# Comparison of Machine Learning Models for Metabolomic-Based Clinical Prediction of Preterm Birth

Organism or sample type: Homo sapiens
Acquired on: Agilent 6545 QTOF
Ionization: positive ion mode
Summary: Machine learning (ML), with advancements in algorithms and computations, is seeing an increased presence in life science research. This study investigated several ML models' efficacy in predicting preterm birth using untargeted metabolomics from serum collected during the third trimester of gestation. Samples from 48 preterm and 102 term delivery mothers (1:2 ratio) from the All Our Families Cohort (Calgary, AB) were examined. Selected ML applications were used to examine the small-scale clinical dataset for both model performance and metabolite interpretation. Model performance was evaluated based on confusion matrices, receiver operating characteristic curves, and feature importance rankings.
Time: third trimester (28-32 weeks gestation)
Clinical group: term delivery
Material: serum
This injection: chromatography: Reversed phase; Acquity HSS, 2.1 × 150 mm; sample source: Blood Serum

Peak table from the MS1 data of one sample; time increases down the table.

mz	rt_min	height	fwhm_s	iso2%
201.983	0.09	4.1e2	28	-
172.977	0.10	3.1e2	3	-
173.988	0.11	2.7e2	6	-
107.966	0.13	3.6e2	3	-
223.988	0.13	3.6e2	5	-
91.007	0.15	3.5e2	5	-
199.987	0.15	3.4e2	4	-
180.989	0.18	3.2e2	12	-
188.918	0.20	2.7e2	4	-
182.961	0.23	3.6e2	14	-
97.933	0.25	4.0e2	11	-
99.948	0.26	2.4e2	2	-
123.092	0.28	3.6e2	8	-
100.076	0.28	3.4e2	3	-
70.991	0.29	4.4e2	5	-
107.966	0.29	3.8e2	2	-
99.986	0.31	3.6e2	7	-
88.952	0.33	3.4e2	6	-
188.919	0.34	3.0e2	4	-
143.959	0.34	3.3e2	4	-
154.966	0.36	3.1e2	4	-
199.976	0.39	5.0e2	41	-
183.987	0.39	3.9e2	4	-
123.092	0.39	3.7e2	4	-
188.919	0.40	2.7e2	4	-
100.076	0.41	3.2e2	4	-
220.935	0.41	2.6e2	3	-
103.955	0.44	4.3e2	33	-
99.987	0.44	2.8e2	2	-
97.933	0.44	2.5e2	4	-
180.989	0.45	3.0e2	8	-
223.988	0.45	2.6e2	4	-
117.935	0.51	3.0e2	7	-
91.007	0.53	3.6e2	3	-
114.967	0.54	3.3e2	4	-
97.932	0.54	2.9e2	5	-
183.987	0.55	3.6e2	20	-
88.952	0.57	3.0e2	6	-
73.945	0.58	3.6e2	19	-
114.967	0.61	3.5e2	8	-
